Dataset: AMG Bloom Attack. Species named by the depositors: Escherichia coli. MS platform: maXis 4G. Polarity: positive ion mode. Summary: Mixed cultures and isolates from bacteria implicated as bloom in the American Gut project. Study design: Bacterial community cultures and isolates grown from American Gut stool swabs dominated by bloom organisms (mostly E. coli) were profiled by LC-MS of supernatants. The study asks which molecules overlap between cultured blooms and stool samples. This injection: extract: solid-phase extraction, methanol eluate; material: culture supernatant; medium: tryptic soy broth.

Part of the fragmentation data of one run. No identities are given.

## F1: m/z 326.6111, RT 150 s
84.020   7
86.071   37
101.041   3
115.053   3
116.036   3
120.043   2
128.070   12
130.012   17
147.034   20
169.085   22
185.080   3
185.111   46
186.114   4
191.092   4
197.072   17
198.071   2
211.082   4
213.064   4
213.099   18
217.058   4
227.037   14
244.059   100
245.059   10
310.125   16
311.122   3

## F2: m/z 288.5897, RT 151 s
83.034   3
86.069   30
93.015   2
95.030   2
110.037   100
111.039   5
116.034   93
117.037   5
138.023   4
161.059   5
178.078   19
183.092   3
206.065   3
211.079   2
223.086   47
224.089   5
251.073   63
252.075   8

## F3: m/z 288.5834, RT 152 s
83.032   2
86.067   32
110.034   100
111.037   6
116.032   90
117.035   5
138.020   4
161.056   5
178.075   17
183.088   3
206.060   3
211.073   2
223.081   46
224.085   5
251.067   58
252.070   7

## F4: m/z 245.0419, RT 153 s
91.022   1
98.025   5
103.018   2
120.038   36
121.042   5
131.002   4
137.024   2
148.023   3
153.011   4
154.019   47
155.020   2
172.051   5
200.036   1
217.056   13
218.062   2
245.041   100

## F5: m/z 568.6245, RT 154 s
84.049   4
86.064   6
115.043   6
129.053   9
133.011   6
197.054   3
198.050   10
213.007   9
214.075   2
226.034   25
227.036   3
230.027   100
231.030   11
329.059   3
339.077   9
468.070   6

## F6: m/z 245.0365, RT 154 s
91.018   2
95.024   1
98.008   2
98.025   6
103.015   3
109.037   1
120.035   39
121.039   3
126.031   1
131.003   3
137.016   2
148.018   2
152.054   1
153.005   3
154.015   40
154.120   1
155.015   2
157.029   2
169.027   1
172.046   7
173.053   1
189.071   2
200.029   2
201.030   1
216.037   1
217.050   10
218.058   2
245.036   100

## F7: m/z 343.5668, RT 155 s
86.062   5
112.042   11
113.027   2
120.032   8
127.036   8
132.049   2
140.027   2
142.041   36
155.020   7
156.032   17
157.045   7
169.041   14
183.077   6
185.091   4
186.061   10
197.026   7
214.045   33
215.048   4
216.048   3
217.048   4
229.064   100
230.066   11
310.075   3
311.060   10

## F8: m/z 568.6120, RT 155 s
84.047   4
86.062   7
115.041   5
129.051   8
133.007   4
183.076   2
197.050   4
198.045   7
213.003   8
214.070   3
226.029   24
227.028   2
228.081   2
230.022   100
231.023   12
329.050   3
339.068   9
340.070   2
468.059   6

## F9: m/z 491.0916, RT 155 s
86.062   3
120.032   3
136.022   25
137.024   3
183.076   4
229.064   100
230.065   12
235.050   8
263.034   6
351.060   4

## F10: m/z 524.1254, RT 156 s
86.060   18
110.026   2
116.022   29
120.030   4
136.019   2
169.062   71
170.066   8
183.072   4
185.087   20
186.089   3
197.046   100
198.049   9
211.055   6
213.071   20
214.074   3
215.050   9
229.059   4
245.025   3
296.072   2
310.083   37
311.087   6
312.061   84
313.064   13
326.071   4
381.126   10
409.109   26
410.111   4
425.095   4

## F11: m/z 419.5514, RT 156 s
86.061   12
110.028   2
116.021   7
120.029   8
127.032   7
133.004   7
136.016   2
155.017   26
167.009   2
183.072   12
184.072   2
212.998   16
217.043   21
218.044   3
224.046   2
230.018   100
231.020   11
240.072   3
245.028   14
246.028   3
252.027   11
302.023   3
337.084   36
338.086   10
365.065   33
366.069   7
399.034   16
400.036   3

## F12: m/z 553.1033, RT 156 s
86.061   4
141.044   3
155.052   5
183.034   2
200.056   13
228.039   7
229.058   23
230.061   4
325.050   5
326.072   100
327.074   17
553.101   3

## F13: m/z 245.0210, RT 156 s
98.016   8
103.009   1
120.028   41
121.030   4
125.015   1
130.991   1
137.011   1
148.010   1
152.997   2
154.006   20
155.010   1
172.035   3
217.039   8
218.038   1
245.021   100

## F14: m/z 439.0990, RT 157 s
86.058   32
98.016   3
116.019   23
125.999   3
183.069   48
184.071   5
211.051   100
212.053   10
229.054   39
230.057   5
296.104   4
324.086   58
325.088   10
326.065   36
327.067   4
342.091   2
439.099   78

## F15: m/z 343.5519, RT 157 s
86.058   13
110.023   3
112.037   21
116.019   9
120.029   10
127.031   15
132.043   4
137.014   3
142.035   29
152.016   4
154.027   4
155.014   9
156.028   18
157.038   4
169.033   25
183.072   6
185.083   7
186.053   19
197.016   7
211.056   3
214.037   38
215.036   4
217.038   8
229.055   100
230.058   10
243.031   4
274.035   3
311.046   9

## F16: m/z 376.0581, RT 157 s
86.059   7
116.020   3
120.027   36
121.030   2
185.083   3
217.039   22
218.041   3
229.054   100
230.057   9
245.022   20
246.024   2
376.058   31

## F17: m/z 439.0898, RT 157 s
86.056   33
98.015   3
116.017   18
125.996   2
183.065   43
184.067   4
211.047   100
212.049   10
213.060   3
229.049   41
230.052   4
296.098   4
324.079   56
325.081   8
326.058   31
327.060   6
342.082   2
439.090   67

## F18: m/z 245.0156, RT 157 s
86.055   2
98.015   9
99.018   2
120.025   56
121.029   6
130.988   2
137.006   1
148.008   1
152.994   3
154.003   31
155.008   4
172.032   4
200.018   1
217.034   7
245.016   100

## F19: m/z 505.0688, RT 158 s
86.056   6
118.993   2
136.013   22
226.014   2
229.049   100
230.007   13
230.051   11
249.045   11
277.027   4

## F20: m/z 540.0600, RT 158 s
86.057   17
98.015   4
101.023   2
125.996   5
141.037   7
155.047   12
169.055   2
183.028   6
183.065   11
195.023   4
200.047   62
201.047   7
211.047   9
215.040   100
216.043   12
228.029   14
229.033   4
230.007   2
294.043   3
308.055   8
312.047   3
316.041   7
325.038   4
391.055   3
409.060   5
418.047   4
427.059   3
537.056   7

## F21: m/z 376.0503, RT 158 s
86.056   6
103.007   2
110.019   5
116.016   7
120.025   47
136.012   3
166.010   3
183.064   2
185.079   6
213.060   2
217.032   19
218.035   2
223.054   2
229.049   100
230.051   13
245.016   18
376.050   32

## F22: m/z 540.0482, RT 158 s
86.055   20
98.013   3
125.995   4
126.029   3
141.034   6
155.042   15
167.037   5
183.025   8
183.061   14
195.018   6
200.043   51
201.027   7
201.045   7
211.042   10
215.036   100
216.037   10
228.024   16
229.042   3
230.003   5
294.039   5
308.048   7
312.042   4
316.033   7
391.044   4
409.045   8
418.036   6
537.045   4
538.053   3

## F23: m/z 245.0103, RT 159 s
86.054   4
98.011   12
106.998   1
110.023   1
120.022   55
121.025   5
130.984   3
137.007   2
148.000   2
152.987   3
153.927   1
153.998   29
154.997   4
172.030   6
197.038   2
200.015   1
205.996   1
209.931   1
217.030   7
245.009   100

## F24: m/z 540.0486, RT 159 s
86.054   21
98.011   5
101.022   4
125.994   6
155.044   13
167.036   6
183.025   7
183.061   14
195.019   7
200.043   56
201.027   9
211.042   9
215.036   100
216.038   11
226.011   4
228.024   16
229.010   3
229.039   4
294.042   5
308.049   7
312.038   3
316.035   6
391.045   5
409.043   5
418.037   5
426.063   4
427.051   4
537.040   6

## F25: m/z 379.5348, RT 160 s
84.006   22
86.056   6
102.008   49
118.032   100
120.025   42
141.038   11
143.053   69
169.020   12
169.056   10
171.035   50
183.028   17
194.036   9
199.017   27
217.034   99
218.038   13
219.049   7
226.999   65
229.013   35
245.016   83
246.019   13
247.018   9
268.044   53
316.021   11
326.023   23
342.025   10
344.025   92
345.026   11
374.002   10

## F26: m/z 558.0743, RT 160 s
171.071   3
199.054   3
263.019   26
264.022   4
360.028   100
361.031   22
362.031   2

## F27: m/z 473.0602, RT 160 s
120.026   6
183.065   2
217.034   16
229.050   100
230.053   11
245.017   13
376.052   6
473.060   6

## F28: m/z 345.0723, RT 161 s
83.024   2
86.059   26
93.005   3
95.018   2
110.023   100
111.026   7
116.020   30
128.054   2
138.006   6
165.990   7
178.057   37
179.060   3
183.069   8
206.041   4
211.051   3
217.057   8
223.059   54
224.061   6
229.055   65
230.058   9
234.025   5
244.025   2
251.042   77
252.044   10
255.059   2
319.071   3
324.087   3
330.050   3

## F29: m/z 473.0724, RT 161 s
120.029   6
183.072   2
217.040   15
218.041   2
229.056   100
230.059   12
245.023   11
376.063   6
473.072   8

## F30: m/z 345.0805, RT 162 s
82.018   2
86.061   28
93.004   4
95.020   3
110.025   100
111.030   3
116.023   30
117.023   2
138.013   6
165.994   6
178.061   26
179.064   5
183.074   6
206.042   4
211.062   4
217.061   7
223.064   50
224.067   6
227.084   3
229.062   54
230.065   10
234.029   7
244.028   4
251.047   77
252.051   7
255.071   3
319.075   3
330.049   3

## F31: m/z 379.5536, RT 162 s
84.011   23
86.062   21
102.013   66
116.023   14
118.037   100
119.040   11
120.031   40
136.029   10
143.060   65
169.028   15
171.043   52
183.037   17
199.030   17
209.018   11
217.045   88
227.010   68
229.026   37
229.061   21
245.028   96
246.032   20
247.025   11
268.055   74
316.037   12
326.038   24
342.032   10
344.041   80
345.044   13
374.020   11

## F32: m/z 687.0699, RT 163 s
86.063   6
120.035   15
129.016   5
157.038   7
167.017   12
171.010   6
183.078   6
185.021   11
189.014   11
207.032   9
212.022   16
217.000   22
223.071   5
229.067   100
230.068   10
235.017   4
288.010   10
309.025   5
314.028   5
343.068   5
401.028   4
437.003   4
440.082   21
441.085   6
516.009   4
534.015   10
535.059   6
678.563   3

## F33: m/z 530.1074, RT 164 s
120.038   7
127.040   27
155.025   25
229.073   100
230.075   11
274.057   3
284.037   3
302.042   11
303.045   2
376.088   7
399.060   4
530.107   19

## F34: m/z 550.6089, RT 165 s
86.066   2
116.031   3
120.041   5
127.044   4
133.017   5
136.030   26
137.031   3
155.029   19
183.088   10
213.015   10
217.061   14
218.064   2
230.037   100
231.038   10
235.066   16
240.090   3
245.047   8
252.051   4
263.052   7
337.111   13
338.114   3
360.073   3
365.098   18
366.099   3
399.069   4
507.091   2

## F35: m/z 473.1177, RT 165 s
86.067   8
116.033   8
120.041   12
136.029   3
155.031   3
183.087   2
186.063   2
215.069   2
217.006   2
217.060   17
218.065   2
229.021   3
229.078   100
230.082   17
235.067   3
245.046   11
263.054   4
376.100   6
473.114   6

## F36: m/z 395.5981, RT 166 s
86.071   51
91.029   20
110.039   28
116.036   30
120.044   42
121.050   13
127.050   12
132.042   14
136.037   100
144.039   11
145.037   13
155.037   16
157.034   12
183.039   19
217.071   13
218.075   18
227.052   44
229.034   17
229.088   72
230.090   18
233.063   25
235.044   11
239.057   16
255.037   20
261.050   48
283.031   13
302.059   11
394.066   14

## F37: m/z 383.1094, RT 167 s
80.029   10
84.018   9
86.070   27
104.025   9
110.040   13
116.038   100
117.027   11
117.043   9
119.025   19
120.045   13
130.031   13
134.032   17
135.036   8
136.044   33
227.041   9
229.055   9
229.089   25
238.063   12
247.090   10
255.087   46
267.041   10
275.072   11
299.063   16
300.072   25
323.078   11
368.137   12
381.039   10
381.111   13

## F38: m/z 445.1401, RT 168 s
86.076   8
116.042   3
119.019   5
120.052   12
127.057   11
136.043   100
137.045   10
155.045   18
183.103   3
217.082   22
218.084   3
229.100   58
230.104   8
233.073   2
235.089   61
236.092   8
245.070   22
246.073   4
263.078   17
264.078   2
286.109   12
302.079   2
342.098   2
360.106   4
383.139   52
384.143   12
399.109   29
400.112   7

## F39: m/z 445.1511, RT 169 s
86.078   9
91.035   3
116.046   4
119.023   6
120.055   9
127.060   13
136.047   100
137.049   9
155.048   15
183.110   3
217.087   25
229.106   61
230.108   11
235.094   61
236.096   10
245.076   22
246.079   4
263.084   18
264.089   3
286.115   12
287.120   3
302.087   4
360.116   6
371.127   3
383.148   66
384.149   12
399.118   31
400.122   8

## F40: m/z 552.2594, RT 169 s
86.078   17
116.046   3
120.054   6
136.047   6
155.047   4
183.111   28
211.099   31
212.103   7
217.088   6
229.106   100
230.064   27
230.112   14
231.041   3
235.097   4
245.073   6
263.084   3
278.163   3
324.160   33
325.165   7
337.149   3
342.167   16
365.140   7
421.186   3
439.204   9
440.202   4
501.129   5
550.655   6
552.260   94

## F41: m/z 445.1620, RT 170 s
86.079   9
91.038   3
116.049   6
119.026   5
120.058   11
127.062   16
136.050   100
137.053   8
155.052   17
183.114   4
217.094   21
218.094   4
229.112   74
230.115   8
235.100   69
236.102   13
245.082   24
263.090   22
264.094   7
286.120   16
302.094   3
337.164   4
360.122   6
365.146   4
383.158   81
384.159   13
399.130   32
400.129   8

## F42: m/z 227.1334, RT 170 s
85.994   2
86.080   55
87.086   7
94.033   3
98.078   5
108.046   3
109.045   4
112.089   2
113.014   4
113.838   4
114.071   13
125.081   3
132.011   4
154.127   15
155.134   3
158.042   4
161.017   5
169.032   4
182.124   29
199.143   5
200.145   5
202.922   3
227.134   100

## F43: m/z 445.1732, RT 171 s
86.082   10
116.050   8
120.060   8
127.065   7
132.077   2
136.053   100
137.055   8
155.057   14
217.099   24
218.102   4
229.118   73
230.122   9
235.107   72
236.110   11
245.089   24
246.097   4
252.095   4
263.096   19
286.131   16
287.132   3
337.168   5
360.132   6
371.149   4
383.167   73
384.170   14
399.138   39
400.141   10
417.150   3

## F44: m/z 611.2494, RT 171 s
84.031   4
86.082   13
101.054   4
116.050   5
120.061   10
126.035   4
148.035   3
169.105   19
195.080   6
197.097   30
217.098   8
229.118   10
230.077   6
242.109   4
245.074   100
246.078   11
259.114   6
287.103   8
295.141   5
296.148   13
342.125   9
355.106   4
395.199   11
425.197   3
455.190   5
464.214   4
583.231   13
584.234   7

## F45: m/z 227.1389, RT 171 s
86.081   36
95.062   2
114.037   4
114.052   4
114.071   12
115.032   2
123.054   3
141.079   2
154.104   4
154.134   14
155.138   4
171.083   3
181.070   6
182.124   15
183.066   4
183.124   5
199.148   10
200.151   2
201.037   3
227.139   100

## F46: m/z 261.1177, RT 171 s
86.083   31
91.036   2
103.037   3
105.052   8
113.015   4
114.071   5
120.060   100
121.066   11
128.040   2
132.042   2
171.081   3
188.112   19
189.114   2
216.104   20
233.126   20
234.124   4
261.117   92

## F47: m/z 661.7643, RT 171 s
86.082   18
101.053   7
120.060   14
136.053   7
155.058   8
169.107   14
171.084   14
181.067   7
183.118   13
192.080   10
195.082   6
197.097   8
199.074   10
217.098   18
227.064   7
229.118   19
230.078   16
242.111   8
244.091   19
245.074   100
246.078   9
280.116   6
298.127   18
342.127   10
397.179   10
496.231   17
583.232   20
659.304   8

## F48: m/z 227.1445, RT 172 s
86.085   67
114.076   13
137.084   5
151.101   8
154.096   6
154.142   7
172.107   6
180.092   10
181.074   10
182.124   14
184.085   4
184.122   7
199.164   14
214.043   8
227.146   100

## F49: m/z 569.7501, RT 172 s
84.034   25
86.084   90
98.046   26
116.054   34
120.064   48
136.057   20
171.124   32
185.139   31
195.087   23
197.102   21
199.082   24
199.116   28
211.115   21
213.128   56
215.109   35
217.101   34
227.073   29
229.124   66
230.084   40
230.122   20
244.095   24
245.079   72
249.089   20
342.132   36
358.148   68
360.140   25
474.680   100
475.184   18

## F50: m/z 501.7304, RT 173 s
86.086   42
116.059   6
120.066   25
127.072   17
136.060   56
137.061   6
155.063   21
183.129   7
185.145   45
186.145   9
213.136   50
214.138   7
217.109   23
229.128   100
230.133   7
233.104   5
245.102   21
261.098   7
286.144   24
359.170   5
376.167   6
383.185   59
384.191   13
388.143   6
399.158   26
400.156   6
408.146   9
473.225   6

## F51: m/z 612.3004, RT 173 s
86.089   9
101.061   9
120.069   15
146.057   6
169.118   9
171.133   19
174.050   100
175.053   9
195.097   9
197.111   8
199.092   11
199.128   33
217.116   18
227.087   9
229.135   11
230.092   7
245.091   39
246.094   7
259.133   38
260.134   5
287.125   74
288.130   13
298.184   6
342.152   15
344.152   40
455.227   7
583.270   23
584.271   6
